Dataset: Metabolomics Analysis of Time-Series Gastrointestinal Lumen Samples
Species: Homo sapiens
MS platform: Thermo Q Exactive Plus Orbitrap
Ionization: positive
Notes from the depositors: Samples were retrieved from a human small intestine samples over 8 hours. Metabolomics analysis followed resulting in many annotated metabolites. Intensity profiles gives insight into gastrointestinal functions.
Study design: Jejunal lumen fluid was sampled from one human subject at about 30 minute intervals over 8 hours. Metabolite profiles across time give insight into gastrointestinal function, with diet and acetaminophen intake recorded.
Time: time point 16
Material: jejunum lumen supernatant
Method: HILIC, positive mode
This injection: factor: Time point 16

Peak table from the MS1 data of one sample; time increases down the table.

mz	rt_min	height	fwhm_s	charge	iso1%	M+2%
881.6270	4.88	9.3e5	2	-	-	-
147.1172	4.88	8.8e5	4	-	-	-
117.0859	4.88	2.8e5	5	-	-	-
117.0701	4.89	1.3e6	4	-	-	-
107.0858	4.89	1.2e6	4	-	-	-
131.0859	4.89	1.2e6	5	-	-	-
108.3288	4.89	1.2e6	6	-	-	-
159.1172	4.89	1.0e6	2	-	-	-
321.2585	4.89	9.5e5	5	-	-	-
103.8261	4.89	8.5e5	5	-	-	-
304.1815	4.89	8.2e5	2	-	-	-
116.8374	4.89	8.2e5	6	-	-	-
141.0701	4.89	8.1e5	2	-	-	-
161.1328	4.89	7.0e5	3	-	-	-
177.1279	4.89	6.2e5	3	-	-	-
215.1801	4.89	5.5e5	3	-	-	-
481.3646	4.89	3.8e5	11	-	-	-
99.9576	4.89	3.4e5	11	-	-	-
149.1330	4.89	3.4e5	5	-	-	-
306.2070	4.89	2.7e5	3	-	-	-
119.0858	4.89	2.6e6	4	-	-	-
145.1015	4.89	1.5e6	10	-	-	-
201.1642	4.89	1.3e6	6	1	21	-
116.8348	4.89	1.3e6	6	-	-	-
103.8239	4.89	1.2e6	6	-	-	-
163.1121	4.89	7.6e5	3	-	-	-
379.2964	4.89	7.4e5	2	-	-	-
155.0858	4.89	6.4e5	3	-	-	-
110.2946	4.89	3.0e5	10	-	-	-
105.7887	4.89	2.7e5	5	-	-	-
171.1172	4.89	2.6e5	5	-	-	-
115.0545	4.90	1.7e6	5	-	-	-
93.0701	4.90	1.2e6	5	-	-	-
79.0544	4.90	1.1e6	6	-	-	-
493.3645	4.90	5.7e5	5	-	-	-
133.1015	4.91	1.5e6	5	-	-	-
340.2724	4.91	9.0e5	6	-	-	-
470.3578	4.91	8.6e5	5	-	-	-
81.0701	4.91	8.5e5	5	-	-	-
175.1487	4.91	6.5e5	4	-	-	-
106.0735	4.91	6.0e5	6	-	-	-
157.1016	4.91	5.6e5	6	-	-	-
158.0817	4.91	5.2e5	5	-	-	-
495.3628	4.91	3.4e5	11	-	-	-
356.2438	4.92	2.7e5	3	-	-	-
226.1808	4.92	2.6e5	3	-	-	-
299.1399	4.92	7.0e5	4	-	-	-
497.3868	4.92	5.7e5	2	-	-	-
177.0550	4.93	3.9e5	3	-	-	-
252.0872	4.94	5.7e5	2	-	-	-
228.1964	4.94	4.4e5	2	-	-	-
484.3645	4.94	3.9e5	2	-	-	-
750.4326	4.94	3.7e5	4	-	-	-
430.2964	4.95	2.5e6	4	1	34	-
88.0759	4.95	2.4e6	3	-	-	-
214.0805	4.95	1.0e6	3	-	-	-
304.1788	4.95	9.0e5	2	-	-	-
208.0625	4.95	4.5e5	3	-	-	-
225.0698	4.95	3.4e5	2	-	-	-
367.1297	4.95	9.6e5	3	-	-	-
412.2858	4.95	4.8e5	3	-	-	-
506.3306	4.96	8.9e5	3	-	-	-
211.1488	4.96	4.7e5	4	-	-	-
494.3599	4.97	1.1e6	14	-	-	-
169.1015	4.97	9.7e5	3	-	-	-
141.0702	4.97	8.4e5	4	-	-	-
95.0493	4.97	7.1e5	22	-	-	-
340.2723	4.97	6.8e5	5	-	-	-
142.0781	4.97	6.0e5	4	-	-	-
112.8290	4.97	2.4e6	5	-	-	-
95.0857	4.97	5.8e5	4	-	-	-
113.0799	4.97	3.0e5	6	-	-	-
510.3818	4.98	1.8e6	12	-	-	-
112.8315	4.98	1.7e6	5	-	-	-
216.0956	4.98	6.6e5	6	-	-	-
103.0544	4.98	5.7e5	3	-	-	-
128.0623	4.99	1.6e6	5	-	-	-
155.0859	4.99	8.5e5	4	-	-	-
143.0859	4.99	6.5e5	5	-	-	-
454.3331	4.99	6.2e5	4	-	-	-
214.0345	4.99	5.7e5	10	-	-	-
116.0622	4.99	4.7e5	4	-	-	-
88.0759	5.01	2.3e6	3	-	-	-
450.1390	5.01	1.6e6	5	-	-	-
488.2780	5.02	3.2e5	1	-	-	-
124.0760	5.03	2.1e6	6	-	-	-
118.1228	5.03	4.8e5	2	-	-	-
216.1024	5.04	1.2e6	4	1	18	-
88.1122	5.04	1.2e6	2	-	-	-
214.0711	5.04	3.7e5	20	-	-	-
226.1808	5.04	3.6e5	4	-	-	-
206.1183	5.04	2.6e5	5	-	-	-
152.1074	5.04	1.2e6	4	-	-	-
214.1464	5.04	6.9e5	9	-	-	-
233.1127	5.04	5.9e5	32	-	-	-
223.0542	5.04	5.6e5	5	-	-	-
225.0698	5.04	5.6e5	4	-	-	-
180.1023	5.04	3.8e5	4	-	-	-
103.9558	5.04	3.1e5	22	-	-	-
481.3647	5.04	3.1e5	3	-	-	-
251.0492	5.04	2.8e5	4	-	-	-
230.1183	5.05	7.6e5	18	-	-	-
512.3051	5.05	4.7e5	4	1	41	-
300.1350	5.05	3.6e5	5	-	-	-
116.1436	5.05	3.3e5	5	-	-	-
254.1241	5.05	3.2e5	2	-	-	-
412.3068	5.06	2.7e5	3	-	-	-
305.1615	5.07	7.0e5	5	-	-	-
192.0658	5.07	4.8e5	3	-	-	-
111.0556	5.07	2.8e5	4	-	-	-
310.2020	5.07	2.1e6	4	1	17	-
134.0815	5.07	1.1e6	4	-	-	-
203.1395	5.07	9.0e5	3	-	-	-
480.3328	5.07	7.2e5	2	-	-	-
377.2809	5.07	3.1e5	3	-	-	-
456.3328	5.08	1.1e6	3	1	29	-
62.5964	5.08	5.4e5	5	-	-	-
138.0917	5.08	3.3e5	6	-	-	-
289.0476	5.09	5.8e5	4	-	-	-
102.1280	5.10	2.5e6	7	-	-	-
228.1227	5.10	1.0e6	3	-	-	-
550.3419	5.10	7.7e5	5	-	-	-
136.0485	5.10	4.8e5	4	-	-	-
124.0871	5.10	4.5e5	8	-	-	-
291.0458	5.10	4.0e5	3	-	-	-
561.3655	5.10	3.8e5	4	-	-	-
113.7309	5.10	3.7e5	3	-	-	-
309.2293	5.10	3.4e5	2	-	-	-
92.0371	5.10	3.4e5	3	-	-	-
118.0823	5.10	1.6e6	4	-	-	-
172.1197	5.10	1.5e6	4	-	-	-
494.2944	5.10	6.2e5	5	1	43	-
231.1415	5.10	5.7e5	3	-	-	-
175.1386	5.10	5.2e5	4	-	-	-
160.0232	5.10	5.0e5	26	-	-	-
292.0663	5.10	4.3e5	3	-	-	-
74.0966	5.11	1.6e6	16	-	-	-
166.1230	5.11	1.3e6	4	-	-	-
84.0810	5.11	1.1e6	13	-	-	-
204.1025	5.11	5.5e5	4	-	-	-
498.3435	5.11	4.4e5	4	-	-	-
304.1812	5.11	3.7e5	2	-	-	-
484.3279	5.11	2.8e5	4	-	-	-
80.0496	5.11	2.6e5	16	-	-	-
214.0805	5.12	1.2e6	44	-	-	-
60.0641	5.12	5.4e5	11	-	-	-
574.3416	5.12	3.8e5	3	1	30	-
216.0952	5.13	7.1e5	74	-	-	-
190.0866	5.13	6.0e5	5	-	-	-
219.0481	5.13	5.0e5	74	-	-	-
274.2747	5.13	4.6e5	3	-	-	-
171.1495	5.13	4.0e5	31	-	-	-
386.2910	5.13	2.3e6	3	1	27	-
152.0710	5.13	1.7e6	5	1	5	-
388.3069	5.13	4.7e5	3	-	-	-
60.0447	5.14	1.2e6	32	-	-	-
104.0708	5.14	5.2e5	4	-	-	-
621.4237	5.15	1.8e6	3	1	35	8
624.4426	5.15	8.3e5	3	1	37	-
430.3169	5.15	3.0e5	2	-	-	-
384.2753	5.16	1.7e6	3	1	21	-
166.0866	5.16	6.5e5	5	-	-	-
151.0969	5.16	5.0e5	25	-	-	-
427.2561	5.16	2.8e5	2	-	-	-
128.0821	5.16	1.1e6	2	-	-	-
330.2282	5.16	9.2e5	3	1	20	-
203.1394	5.16	3.9e5	3	-	-	-
530.3461	5.16	3.8e5	3	1	41	-
102.1280	5.17	2.2e6	3	-	-	-
454.3325	5.17	1.2e6	3	1	29	-
566.4204	5.17	9.5e5	3	1	31	-
512.2688	5.17	8.8e5	2	1	29	-
214.1058	5.17	4.1e5	48	-	-	-
88.1123	5.18	1.7e6	9	-	-	-
136.0760	5.18	6.1e5	3	-	-	-
506.3485	5.19	9.2e5	4	1	34	-
523.3756	5.19	7.7e5	4	1	35	-
400.2701	5.19	4.8e5	3	1	25	-
470.3279	5.19	4.4e5	5	1	40	-
488.3381	5.19	3.9e5	3	-	-	-
551.4066	5.20	4.9e5	5	1	43	-
125.0794	5.20	6.1e5	6	-	-	-
61.0400	5.20	4.6e5	15	-	-	-
225.0697	5.20	3.4e5	13	-	-	-
515.3162	5.21	2.1e6	4	1	30	3
88.1123	5.21	1.7e6	4	-	-	-
543.3475	5.21	9.6e5	4	1	37	-
524.3596	5.21	4.1e5	3	1	31	-
480.2790	5.21	3.4e5	4	1	33	-
257.1139	5.21	2.8e5	11	-	-	-
316.2238	5.21	2.6e5	3	-	-	-
392.2553	5.22	2.2e6	3	1	21	-
102.1280	5.22	2.2e6	2	-	-	-
699.2865	5.22	2.0e6	3	1	42	14
493.3650	5.22	8.5e5	5	-	-	-
136.0761	5.22	8.1e5	5	1	7	-
412.2857	5.22	6.0e5	5	1	34	-
100.1123	5.22	4.9e5	3	-	-	-
520.2718	5.22	4.8e5	4	1	38	-
226.1809	5.22	4.0e5	19	-	-	-
102.0916	5.22	3.9e5	7	-	-	-
342.2285	5.22	2.9e5	2	-	-	-
226.1194	5.22	2.7e5	3	-	-	-
135.1019	5.23	6.0e5	28	-	-	-
428.3017	5.23	4.6e5	2	1	25	-
481.3288	5.23	2.6e5	3	-	-	-
456.3335	5.24	2.8e5	2	-	-	-
121.9665	5.24	2.7e5	18	-	-	-
102.1280	5.24	2.2e6	12	-	-	-
266.1394	5.24	2.8e5	24	-	-	-
84.0810	5.25	1.1e6	5	-	-	-
146.9807	5.25	1.0e6	31	-	-	-
189.1239	5.25	5.6e5	3	-	-	-
233.1504	5.25	4.4e5	3	-	-	-
366.1782	5.25	2.8e5	3	-	-	-
494.3636	5.25	2.7e5	8	-	-	-
508.3771	5.26	1.1e6	7	1	42	-
165.0915	5.26	1.1e6	3	1	8	-
429.3739	5.26	7.1e5	2	1	30	-
745.3098	5.26	3.9e5	4	1	40	-
214.0665	5.26	2.8e5	4	-	-	-
204.1027	5.27	5.5e5	4	1	9	-
236.1286	5.28	2.6e5	5	-	-	-
144.9825	5.28	2.2e6	21	-	-	-
318.3012	5.29	5.7e5	3	1	20	-
360.2754	5.29	4.4e5	3	1	21	-
316.2855	5.29	2.8e5	3	-	-	-
74.0966	5.30	1.5e6	4	-	-	-
428.3169	5.30	6.9e5	2	1	29	-
416.2478	5.30	3.8e5	2	-	-	-
531.3113	5.30	2.9e5	2	-	-	-
431.3852	5.30	2.9e5	11	1	31	-
514.2850	5.30	2.6e5	2	-	-	-
86.0966	5.31	1.3e6	4	-	-	-
717.5923	5.31	1.2e6	5	1	45	13
114.1671	5.31	8.1e5	1	-	-	-
180.1024	5.31	6.6e5	6	-	-	-
299.1246	5.31	2.7e5	3	-	-	-
255.1135	5.32	6.8e5	3	-	-	-
358.2597	5.32	5.0e5	3	-	-	-
92.0371	5.32	3.3e5	6	-	-	-
112.0509	5.32	4.2e5	3	-	-	-
258.1092	5.32	4.1e5	3	-	-	-
226.1193	5.32	3.6e5	4	-	-	-
545.3629	5.32	2.8e5	4	-	-	-
392.2554	5.33	1.4e6	3	1	26	-
108.1323	5.33	1.2e6	1	-	-	-
381.3121	5.33	7.9e5	4	1	29	-
760.2001	5.33	4.4e5	4	1	44	45
84.0810	5.34	1.1e6	9	-	-	-
517.3319	5.34	4.9e5	3	1	34	-
247.1661	5.34	2.4e6	3	1	12	-
114.0916	5.34	1.0e6	5	-	-	-
112.1575	5.34	8.5e5	4	-	-	-
867.6475	5.34	7.7e5	2	1	55	-
228.1966	5.34	4.6e5	25	-	-	-
438.2987	5.34	4.2e5	3	-	-	-
461.3748	5.34	3.5e5	3	-	-	-
512.3052	5.34	3.0e5	3	-	-	-
341.2848	5.34	3.0e5	2	-	-	-
331.1662	5.34	2.7e5	3	-	-	-
883.6417	5.34	2.7e5	2	-	-	-
529.2956	5.35	1.2e6	3	1	27	-
434.3281	5.35	7.6e5	2	1	28	-
512.2688	5.35	5.7e5	2	1	39	-
433.3416	5.35	5.3e5	3	1	30	-
162.1128	5.35	4.7e5	4	-	-	-
431.3529	5.35	3.5e5	2	-	-	-
642.4221	5.35	3.1e5	3	-	-	-
391.2853	5.35	2.8e5	3	-	-	-
186.0766	5.36	4.0e5	5	-	-	-
466.3175	5.36	3.5e5	5	1	32	-
379.2963	5.37	9.1e5	4	1	29	-
214.1489	5.37	6.8e5	18	-	-	-
88.1123	5.38	1.9e6	5	-	-	-
60.0641	5.38	4.0e5	16	-	-	-
208.1337	5.38	3.3e5	7	-	-	-
497.3868	5.38	3.1e5	8	-	-	-
478.2996	5.38	2.6e6	2	1	32	-
77.0387	5.38	1.8e6	10	-	-	-
496.3103	5.38	1.5e6	3	1	32	-
104.0873	5.38	9.9e5	3	-	-	-
104.1123	5.38	9.6e5	6	-	-	-
899.6369	5.38	2.6e5	6	-	-	-
288.1925	5.39	9.3e5	4	1	16	-
692.4496	5.39	7.4e5	4	1	40	-
214.0332	5.39	6.6e5	19	-	-	-
559.3790	5.39	5.9e5	2	1	31	-
611.3455	5.39	3.5e5	3	-	-	-
137.0461	5.40	2.2e6	1	1	9	-
74.0966	5.40	1.6e6	6	-	-	-
589.3034	5.40	7.5e5	3	1	43	-
233.1503	5.40	7.2e5	3	-	-	-
485.2615	5.40	2.9e5	2	-	-	-
481.3284	5.41	2.3e6	3	1	27	-
464.3017	5.41	8.2e5	3	1	26	-
509.3596	5.41	6.7e5	3	-	-	-
253.1341	5.41	2.9e5	2	-	-	-
472.3047	5.41	7.2e5	7	1	33	-
400.2704	5.41	4.6e5	5	1	25	-
498.2895	5.41	4.5e5	3	1	26	-
525.3549	5.42	8.4e5	2	1	33	-
152.1074	5.42	6.0e5	4	-	-	-
111.0919	5.42	4.5e5	29	-	-	-
553.3863	5.42	4.3e5	3	1	40	-
508.3291	5.42	2.7e5	3	-	-	-
253.0939	5.42	2.6e5	3	-	-	-
551.4072	5.43	1.5e6	3	1	40	8
60.0448	5.43	1.2e6	3	1	3	-
570.3571	5.43	9.8e5	3	1	30	-
488.3384	5.43	5.8e5	3	1	31	-
523.3761	5.43	3.8e5	2	-	-	-
564.4024	5.43	3.5e5	3	-	-	-
92.0371	5.43	3.0e5	4	-	-	-
528.3309	5.43	2.7e5	2	-	-	-
402.2862	5.44	2.1e6	3	1	25	-
395.2915	5.44	1.2e6	3	1	28	-
548.3706	5.45	7.8e5	3	1	34	-
60.4809	5.45	5.1e5	3	-	-	-
524.3732	5.45	3.9e5	1	-	-	-
102.1280	5.45	1.5e6	5	-	-	-
74.0966	5.45	1.5e6	2	-	-	-
118.0865	5.45	5.4e5	11	-	-	-
189.1239	5.45	3.7e5	2	-	-	-
60.7048	5.45	3.2e5	2	-	-	-
259.1482	5.45	3.1e5	8	-	-	-
385.3436	5.46	6.4e5	3	1	22	-
480.3461	5.46	3.4e5	2	-	-	-
466.1983	5.46	2.7e5	6	-	-	-
84.0810	5.47	8.1e5	18	-	-	-
137.0713	5.47	6.2e5	7	1	5	-
494.3603	5.47	3.6e5	8	-	-	-
492.3183	5.47	2.8e5	2	-	-	-
510.3568	5.48	2.0e6	3	1	27	6
383.3278	5.48	1.8e6	2	1	25	-
74.0966	5.48	1.5e6	3	1	6	-
528.3004	5.49	9.6e5	5	1	28	-
234.1355	5.49	6.1e5	7	-	-	-
320.1614	5.49	4.4e5	2	-	-	-
214.0745	5.49	4.4e5	33	-	-	-
260.1613	5.49	3.7e5	3	-	-	-
184.0739	5.50	4.7e5	5	-	-	-
499.3042	5.50	3.4e5	2	-	-	-
77.0387	5.51	1.7e6	7	-	-	-
214.1455	5.51	5.7e5	7	-	-	-
214.0307	5.51	5.3e5	6	-	-	-
66.1484	5.51	2.7e5	6	-	-	-
107.0857	5.52	6.9e5	2	-	-	-
133.1014	5.52	5.6e5	2	-	-	-
93.0701	5.52	4.2e5	2	-	-	-
201.1644	5.52	4.1e5	3	-	-	-
556.3313	5.52	3.6e5	2	-	-	-
208.0644	5.52	3.5e5	3	-	-	-
143.0859	5.52	3.5e5	3	-	-	-
120.8222	5.52	3.2e5	3	-	-	-
161.1328	5.52	2.9e5	2	-	-	-
121.1015	5.52	2.9e5	3	-	-	-
95.0857	5.52	2.8e5	4	-	-	-
116.0686	5.53	2.5e6	3	-	-	-
91.0544	5.53	2.2e6	3	-	-	-
558.3587	5.53	2.1e6	3	1	42	-
545.3635	5.53	2.0e6	6	1	29	-
105.0701	5.53	2.0e6	3	-	-	-
129.3335	5.53	1.9e6	3	-	-	-
116.0712	5.53	1.7e6	3	-	-	-
126.0223	5.53	1.6e6	3	-	-	-
568.3410	5.53	1.1e6	3	1	59	-
338.3425	5.53	9.4e5	8	-	-	-
128.0623	5.53	8.8e5	3	-	-	-
115.0545	5.53	8.8e5	3	-	-	-
120.5740	5.53	7.8e5	3	-	-	-
129.5812	5.53	7.6e5	3	-	-	-
145.1015	5.53	7.5e5	3	-	-	-
116.3194	5.53	7.0e5	3	-	-	-
517.1098	5.53	7.0e5	3	-	-	-
499.3214	5.53	7.0e5	3	-	-	-
339.2692	5.53	6.3e5	3	-	-	-
131.0858	5.53	6.0e5	3	-	-	-
129.5842	5.53	5.4e5	3	-	-	-
79.0544	5.53	5.2e5	3	-	-	-
116.3220	5.53	4.8e5	3	-	-	-
92.0577	5.53	3.7e5	1	-	-	-
125.0738	5.54	2.4e6	3	-	-	-
125.0767	5.54	1.4e6	3	-	-	-
120.5712	5.54	1.3e6	3	-	-	-
119.0858	5.54	9.7e5	3	-	-	-
517.5412	5.54	8.4e5	3	-	-	-
125.3246	5.54	7.0e5	3	-	-	-
129.0701	5.54	6.9e5	3	-	-	-
500.5055	5.54	6.8e5	3	-	-	-
117.0701	5.54	6.5e5	3	-	-	-
159.1173	5.54	4.7e5	2	-	-	-
147.1171	5.54	4.2e5	2	-	-	-
125.3275	5.54	4.1e5	3	-	-	-
81.0701	5.54	3.7e5	2	-	-	-
494.3252	5.55	2.1e6	3	1	27	-
500.0953	5.55	6.5e5	3	-	-	-
141.0702	5.55	3.7e5	3	-	-	-
60.0447	5.55	1.0e6	8	-	-	-
304.1814	5.55	4.2e5	4	-	-	-
